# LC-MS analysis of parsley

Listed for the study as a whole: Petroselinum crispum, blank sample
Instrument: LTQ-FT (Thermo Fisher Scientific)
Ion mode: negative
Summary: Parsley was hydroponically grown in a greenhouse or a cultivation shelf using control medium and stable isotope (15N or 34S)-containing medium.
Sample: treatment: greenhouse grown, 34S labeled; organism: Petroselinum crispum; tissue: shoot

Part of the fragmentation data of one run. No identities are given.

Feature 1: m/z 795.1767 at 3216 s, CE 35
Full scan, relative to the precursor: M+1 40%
-----
563.247:61
605.254:90
618.219:101
619.372:68
647.250:56
651.516:119
679.194:54
693.173:59
709.133:59
719.213:65
734.964:66
749.371:58
750.557:383
751.293:999
762.071:195
763.211:136
773.031:63
777.180:164
-----

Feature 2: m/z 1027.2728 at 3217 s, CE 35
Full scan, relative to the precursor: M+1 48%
-----
469.035:281
545.264:111
563.140:156
615.238:81
701.226:286
718.987:158
757.284:67
761.107:197
784.756:104
831.200:67
851.023:175
863.385:186
887.593:65
980.442:99
982.824:999
983.437:670
1008.439:147
1009.664:435
-----

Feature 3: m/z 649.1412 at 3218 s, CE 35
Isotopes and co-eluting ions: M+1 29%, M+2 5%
-----
313.080:287
473.397:115
588.137:439
589.240:263
604.336:137
605.229:999
606.203:248
607.123:168
616.291:54
630.404:119
631.279:153
-----

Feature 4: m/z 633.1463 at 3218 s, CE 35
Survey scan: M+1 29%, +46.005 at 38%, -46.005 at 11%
-----
396.147:56
439.198:169
469.277:98
570.285:140
571.282:140
572.333:196
573.350:294
584.308:56
586.412:311
587.352:69
588.495:306
589.264:999
591.017:124
596.117:76
597.220:97
610.954:89
614.254:935
615.297:697
-----

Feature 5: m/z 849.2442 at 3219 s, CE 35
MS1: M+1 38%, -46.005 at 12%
-----
545.225:55
653.268:290
805.248:999
831.194:84
-----

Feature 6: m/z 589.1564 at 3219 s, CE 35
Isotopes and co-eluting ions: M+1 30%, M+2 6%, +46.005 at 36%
-----
253.071:999
295.107:179
547.208:100
-----

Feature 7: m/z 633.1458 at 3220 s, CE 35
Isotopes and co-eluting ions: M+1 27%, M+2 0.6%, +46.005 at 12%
-----
439.180:55
468.972:94
470.529:48
545.358:41
570.469:86
571.464:46
572.333:133
573.290:179
586.298:175
587.512:59
588.519:186
589.268:999
591.117:69
597.333:40
613.495:41
614.259:596
615.288:299
-----

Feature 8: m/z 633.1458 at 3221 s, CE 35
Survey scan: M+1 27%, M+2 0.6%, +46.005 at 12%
-----
271.050:101
341.287:101
437.353:68
440.540:77
468.342:80
469.194:120
470.271:110
572.475:101
573.349:257
574.383:448
587.082:165
589.743:223
590.348:478
592.367:150
598.260:178
612.406:74
615.182:848
616.242:999
-----

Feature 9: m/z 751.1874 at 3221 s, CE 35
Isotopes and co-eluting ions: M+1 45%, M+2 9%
-----
545.187:89
587.194:999
605.104:72
691.275:92
709.255:394
-----

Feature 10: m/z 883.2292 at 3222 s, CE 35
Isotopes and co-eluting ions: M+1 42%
-----
291.110:111
292.163:98
325.210:54
326.148:70
676.261:109
839.472:166
840.237:999
-----

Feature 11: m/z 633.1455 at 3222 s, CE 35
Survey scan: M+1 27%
-----
315.259:127
457.524:164
469.230:261
470.354:251
498.723:126
500.698:161
527.349:140
571.348:275
572.578:376
573.667:845
574.581:148
587.153:250
589.347:279
590.413:813
592.040:251
598.501:123
615.195:514
616.228:999
-----

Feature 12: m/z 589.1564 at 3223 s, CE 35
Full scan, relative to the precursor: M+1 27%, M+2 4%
-----
253.074:999
254.101:248
295.066:176
296.090:47
457.032:42
547.118:99
548.206:45
-----

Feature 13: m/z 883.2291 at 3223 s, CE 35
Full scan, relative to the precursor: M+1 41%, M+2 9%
-----
291.156:121
292.172:59
325.020:42
676.123:73
797.976:74
839.756:474
840.376:999
866.128:98
-----

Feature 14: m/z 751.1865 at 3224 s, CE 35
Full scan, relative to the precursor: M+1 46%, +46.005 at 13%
-----
545.218:75
587.174:999
605.201:73
691.313:96
709.258:397
-----

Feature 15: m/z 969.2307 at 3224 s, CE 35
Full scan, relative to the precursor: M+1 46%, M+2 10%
-----
297.049:127
315.310:159
321.028:129
367.183:252
545.335:319
652.291:133
699.217:370
709.183:197
774.323:271
775.428:230
793.227:307
837.109:246
878.766:222
881.383:341
896.932:140
924.870:999
950.293:146
951.358:857
-----

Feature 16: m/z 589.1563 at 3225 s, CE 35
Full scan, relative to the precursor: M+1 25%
-----
253.077:999
254.096:62
295.090:176
457.057:42
547.081:104
-----

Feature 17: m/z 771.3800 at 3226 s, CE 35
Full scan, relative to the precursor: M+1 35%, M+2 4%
-----
727.368:999
-----

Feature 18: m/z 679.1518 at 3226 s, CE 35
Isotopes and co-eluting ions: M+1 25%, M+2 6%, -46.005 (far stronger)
-----
503.324:999
576.372:53
617.243:43
634.616:247
635.227:839
636.233:43
657.208:40
660.259:50
661.385:123
-----

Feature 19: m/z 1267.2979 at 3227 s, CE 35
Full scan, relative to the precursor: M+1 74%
-----
415.439:941
564.337:357
707.643:485
765.151:386
876.106:467
879.265:272
896.983:511
1022.474:324
1090.401:249
1106.797:999
1180.231:292
1204.607:266
1220.375:360
1221.514:277
1222.245:760
1223.450:579
1239.417:394
1248.558:257
-----

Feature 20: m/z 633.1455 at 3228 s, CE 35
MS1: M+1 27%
-----
284.061:214
299.146:999
341.126:46
503.367:42
575.159:115
593.198:234
617.217:48
-----

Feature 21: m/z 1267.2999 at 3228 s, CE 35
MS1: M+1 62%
-----
588.949:279
857.911:164
892.168:211
910.516:330
1006.011:290
1066.281:163
1090.435:229
1091.230:164
1105.806:354
1106.903:999
1138.538:579
1179.049:351
1188.252:344
1191.542:213
1222.285:311
1223.336:297
1235.348:223
1249.759:418
-----

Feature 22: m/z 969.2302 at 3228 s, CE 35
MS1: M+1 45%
-----
429.144:91
546.269:54
568.368:90
589.515:97
614.363:107
744.374:64
794.488:59
879.700:147
882.241:631
884.202:171
887.117:95
907.324:59
925.751:999
926.693:192
934.669:115
938.614:59
951.511:168
952.471:447
-----

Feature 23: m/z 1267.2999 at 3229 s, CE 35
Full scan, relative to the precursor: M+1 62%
-----
372.650:318
633.356:316
651.562:133
733.149:337
803.280:999
895.012:207
1007.383:156
1092.342:157
1093.688:291
1108.029:156
1138.464:579
1141.639:303
1179.816:265
1181.421:282
1206.492:245
1207.374:447
1222.536:238
1249.850:400
-----

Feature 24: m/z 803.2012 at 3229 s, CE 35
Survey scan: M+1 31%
-----
269.134:65
545.346:47
563.263:50
587.206:606
605.258:999
627.395:54
659.507:54
661.010:57
759.248:527
785.238:120
-----

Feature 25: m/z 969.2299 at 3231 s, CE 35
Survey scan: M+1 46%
-----
448.043:49
631.425:143
653.748:227
709.476:231
710.410:96
737.206:269
742.078:160
775.310:72
807.613:113
808.370:199
879.625:60
883.605:513
892.186:102
894.339:61
926.192:999
927.000:100
949.850:136
951.272:383
-----

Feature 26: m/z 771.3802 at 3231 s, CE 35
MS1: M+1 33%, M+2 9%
-----
727.355:999
-----

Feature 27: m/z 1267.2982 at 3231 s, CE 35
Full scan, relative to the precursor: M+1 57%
-----
569.946:155
594.462:320
678.481:255
748.896:387
917.331:155
1007.157:462
1075.963:535
1087.189:279
1096.796:914
1106.680:921
1107.887:999
1170.465:220
1181.186:271
1205.340:420
1223.585:171
1231.430:304
1247.252:470
1250.582:248
-----

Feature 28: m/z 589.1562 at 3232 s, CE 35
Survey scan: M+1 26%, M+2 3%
-----
253.093:999
254.086:696
255.071:557
295.147:217
296.063:109
297.131:122
459.011:56
547.285:41
548.332:43
549.275:263
-----

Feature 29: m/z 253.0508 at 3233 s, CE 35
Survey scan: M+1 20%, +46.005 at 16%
-----
165.092:66
180.060:107
181.087:82
209.070:999
211.185:74
-----

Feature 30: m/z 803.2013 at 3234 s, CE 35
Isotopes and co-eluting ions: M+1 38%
-----
269.174:99
587.212:667
605.226:999
728.985:46
758.456:97
759.306:460
771.425:64
784.744:49
785.525:89
-----

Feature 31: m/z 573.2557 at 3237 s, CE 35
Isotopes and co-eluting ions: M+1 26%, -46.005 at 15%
-----
173.044:71
174.993:192
335.125:78
393.241:71
399.822:81
455.371:145
473.162:95
485.357:206
487.093:90
513.273:296
526.655:120
527.376:111
529.090:999
536.488:95
537.275:206
545.012:88
554.150:133
555.198:601
-----

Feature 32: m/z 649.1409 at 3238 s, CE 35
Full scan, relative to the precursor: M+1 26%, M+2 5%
-----
473.293:999
474.413:236
587.430:55
588.476:63
589.455:50
605.714:44
606.369:58
631.349:208
632.260:109
-----

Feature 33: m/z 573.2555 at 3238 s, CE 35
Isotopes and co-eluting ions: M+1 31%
-----
192.990:51
398.108:46
399.277:43
441.249:44
455.405:95
473.191:105
485.102:95
487.529:43
493.395:53
511.544:43
513.317:147
527.234:199
529.197:999
537.363:144
545.304:58
551.363:62
554.581:98
555.307:402
-----

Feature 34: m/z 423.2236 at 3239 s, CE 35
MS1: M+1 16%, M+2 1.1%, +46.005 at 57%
-----
160.986:127
291.214:999
292.197:224
-----

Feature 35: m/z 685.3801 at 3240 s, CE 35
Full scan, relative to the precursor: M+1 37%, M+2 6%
-----
477.394:104
523.309:999
-----

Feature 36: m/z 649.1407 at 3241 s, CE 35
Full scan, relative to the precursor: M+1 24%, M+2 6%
-----
313.018:53
314.049:73
381.260:43
473.306:999
474.403:365
519.398:47
587.485:70
590.266:71
605.376:73
606.235:204
628.212:95
631.227:226
632.256:197
-----

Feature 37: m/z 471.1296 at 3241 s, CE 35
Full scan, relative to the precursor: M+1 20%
-----
163.081:474
307.193:999
325.115:297
424.296:47
425.340:106
427.222:594
-----

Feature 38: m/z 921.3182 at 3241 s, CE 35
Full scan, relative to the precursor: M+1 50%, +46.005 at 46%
-----
264.963:190
295.103:103
307.115:122
341.261:125
355.145:274
397.111:447
403.203:908
427.032:196
433.234:999
596.136:56
630.781:73
651.482:70
685.376:67
744.786:66
759.594:62
877.464:251
891.734:118
903.426:172
-----

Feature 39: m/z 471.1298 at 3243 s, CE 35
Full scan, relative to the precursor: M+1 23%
-----
144.905:70
163.022:576
307.180:999
325.208:234
427.177:721
453.416:55
-----

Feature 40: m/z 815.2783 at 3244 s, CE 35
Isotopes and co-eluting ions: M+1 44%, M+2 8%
-----
343.173:125
489.356:51
507.198:999
545.228:103
549.202:454
573.136:47
587.303:294
591.295:170
605.313:40
615.274:62
633.111:99
651.194:90
771.347:46
-----

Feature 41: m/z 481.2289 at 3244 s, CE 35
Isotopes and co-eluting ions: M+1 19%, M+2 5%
-----
156.874:70
161.013:166
175.052:390
269.027:55
280.929:77
287.182:54
305.211:652
317.227:76
335.219:155
365.302:66
371.345:58
419.105:141
421.266:688
435.508:139
437.067:199
445.188:170
449.170:79
463.312:999
-----

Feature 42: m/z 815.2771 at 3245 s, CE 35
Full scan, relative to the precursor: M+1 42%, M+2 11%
-----
283.185:48
343.175:147
507.237:999
545.213:113
549.223:532
563.184:68
573.360:62
587.294:243
591.217:109
605.223:48
633.412:69
651.321:62
-----

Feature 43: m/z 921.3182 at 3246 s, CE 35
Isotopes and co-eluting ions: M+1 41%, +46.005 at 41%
-----
265.220:74
283.950:98
299.267:98
307.325:65
325.187:97
355.105:135
397.163:254
403.252:542
427.195:145
433.217:999
457.222:113
667.908:56
697.502:75
723.478:61
744.989:103
787.175:63
794.812:135
903.296:228
-----

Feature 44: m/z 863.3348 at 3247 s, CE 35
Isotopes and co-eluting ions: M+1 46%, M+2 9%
-----
269.054:328
317.380:47
545.224:999
563.179:444
593.340:133
803.365:314
845.241:455
-----

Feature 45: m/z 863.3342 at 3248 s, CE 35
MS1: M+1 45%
-----
269.064:380
317.289:58
545.227:999
563.176:488
593.411:176
803.326:358
845.250:497
-----

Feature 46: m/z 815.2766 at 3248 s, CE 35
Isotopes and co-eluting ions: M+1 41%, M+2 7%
-----
343.159:168
507.222:868
508.237:999
545.102:45
546.302:49
549.172:383
550.302:447
573.181:58
574.185:79
587.171:154
588.232:145
591.100:110
592.313:95
633.123:51
634.372:74
651.234:56
652.257:76
772.265:60
-----

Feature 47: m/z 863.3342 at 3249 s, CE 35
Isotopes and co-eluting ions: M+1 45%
-----
269.009:530
270.149:291
317.331:83
318.303:48
545.172:821
546.280:999
563.250:357
564.170:588
593.331:116
594.407:182
803.599:112
804.375:538
819.868:42
846.214:938
-----

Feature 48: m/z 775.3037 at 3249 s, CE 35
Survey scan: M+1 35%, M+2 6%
-----
731.300:999
-----

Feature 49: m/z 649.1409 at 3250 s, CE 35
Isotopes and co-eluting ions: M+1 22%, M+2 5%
-----
313.200:140
473.428:48
481.285:86
499.234:161
588.201:114
589.264:120
604.314:80
605.213:999
606.283:46
607.329:83
630.288:61
631.290:186
-----

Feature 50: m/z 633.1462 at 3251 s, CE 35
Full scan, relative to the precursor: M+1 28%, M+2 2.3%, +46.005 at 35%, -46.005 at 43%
-----
299.135:110
469.142:324
470.187:381
471.207:511
545.113:718
547.263:110
563.146:113
570.265:141
571.312:271
573.316:148
587.541:211
588.477:216
589.246:999
597.435:255
601.254:126
610.725:626
614.141:472
615.298:620
-----

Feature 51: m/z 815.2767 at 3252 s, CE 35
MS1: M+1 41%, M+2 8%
-----
343.180:142
344.131:109
385.287:49
507.216:999
508.297:831
545.256:65
549.155:454
550.243:423
563.256:57
587.131:90
588.177:165
591.286:87
592.265:146
615.262:52
632.940:70
634.309:76
651.256:101
652.346:77
-----

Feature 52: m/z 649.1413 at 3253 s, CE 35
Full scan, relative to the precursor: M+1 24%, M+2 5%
-----
313.203:127
473.296:107
481.102:208
499.117:252
588.246:97
589.155:141
605.167:999
606.416:53
607.162:83
613.330:41
630.270:66
631.267:226
-----

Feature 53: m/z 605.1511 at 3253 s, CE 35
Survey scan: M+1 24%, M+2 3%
-----
269.075:999
311.093:49
443.136:47
473.275:319
545.172:406
563.113:759
-----

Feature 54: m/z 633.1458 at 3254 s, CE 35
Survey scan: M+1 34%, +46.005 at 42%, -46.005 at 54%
-----
299.182:93
325.121:89
327.189:128
469.395:202
470.216:465
471.187:635
487.288:109
545.173:525
547.369:119
553.421:112
561.540:170
571.407:300
589.224:832
597.285:114
601.359:113
610.700:432
614.157:316
615.194:999
-----

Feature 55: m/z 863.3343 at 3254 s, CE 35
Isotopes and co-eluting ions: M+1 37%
-----
269.064:518
270.176:205
317.288:75
318.312:42
545.242:787
546.279:999
563.255:435
564.210:506
593.309:126
594.389:175
803.169:117
804.373:579
845.424:115
846.404:816
-----

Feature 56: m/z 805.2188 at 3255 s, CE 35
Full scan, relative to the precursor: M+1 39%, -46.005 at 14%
-----
269.016:41
587.257:116
588.219:82
605.194:53
606.290:54
760.391:97
761.182:999
787.287:52
-----

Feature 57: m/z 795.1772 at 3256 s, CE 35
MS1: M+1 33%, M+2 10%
-----
749.995:55
751.094:999
777.211:51
-----

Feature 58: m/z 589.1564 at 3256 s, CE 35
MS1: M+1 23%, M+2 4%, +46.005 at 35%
-----
253.168:582
269.101:86
270.198:75
295.099:124
472.235:68
529.131:999
545.263:91
546.474:133
547.272:646
-----

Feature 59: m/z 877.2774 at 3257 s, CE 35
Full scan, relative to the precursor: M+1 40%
-----
833.276:999
859.325:54
-----

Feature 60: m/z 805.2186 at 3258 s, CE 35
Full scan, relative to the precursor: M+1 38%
-----
761.167:999
-----

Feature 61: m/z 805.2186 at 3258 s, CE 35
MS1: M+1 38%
-----
587.310:62
588.208:68
630.403:41
761.659:523
762.272:999
788.190:102
-----

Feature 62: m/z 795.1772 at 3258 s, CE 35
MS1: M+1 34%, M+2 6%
-----
618.609:43
708.229:44
750.547:219
751.181:999
777.283:57
-----

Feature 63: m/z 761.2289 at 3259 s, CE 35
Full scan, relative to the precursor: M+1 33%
-----
268.994:67
587.172:999
605.189:376
-----

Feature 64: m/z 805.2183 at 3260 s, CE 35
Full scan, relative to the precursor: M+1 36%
-----
587.222:97
589.342:47
629.552:105
630.513:58
761.498:664
762.233:999
773.325:54
774.305:54
787.236:62
788.122:64
-----

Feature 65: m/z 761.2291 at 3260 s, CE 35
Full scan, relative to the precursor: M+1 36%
-----
269.107:65
587.134:999
605.164:360
-----

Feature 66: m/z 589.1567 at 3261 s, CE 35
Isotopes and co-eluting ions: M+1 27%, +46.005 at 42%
-----
253.040:470
269.071:134
270.082:133
295.038:54
472.214:45
529.164:999
545.266:119
546.393:205
547.181:645
-----

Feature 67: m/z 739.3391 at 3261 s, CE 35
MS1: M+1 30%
-----
695.322:999
-----

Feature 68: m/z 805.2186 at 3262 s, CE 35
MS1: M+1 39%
-----
630.365:129
631.244:58
661.432:133
715.108:42
747.250:55
759.354:92
761.993:208
763.333:999
774.338:50
789.160:203
789.762:52
-----

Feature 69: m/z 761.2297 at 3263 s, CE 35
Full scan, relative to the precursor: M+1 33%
-----
269.077:93
587.162:999
588.218:519
605.177:396
606.188:204
-----

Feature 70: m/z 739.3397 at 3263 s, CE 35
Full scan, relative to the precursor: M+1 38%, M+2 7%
-----
695.391:999
-----

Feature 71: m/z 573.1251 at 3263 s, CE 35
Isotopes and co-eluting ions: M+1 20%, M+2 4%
-----
529.089:999
-----

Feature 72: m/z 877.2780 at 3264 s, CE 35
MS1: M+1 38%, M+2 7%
-----
605.210:102
831.404:71
833.231:999
859.339:75
-----

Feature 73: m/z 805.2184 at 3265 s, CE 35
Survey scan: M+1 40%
-----
759.133:50
763.099:999
788.787:65
-----

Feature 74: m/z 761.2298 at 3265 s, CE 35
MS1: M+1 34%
-----
269.039:78
587.171:817
588.244:999
605.158:332
606.216:390
-----
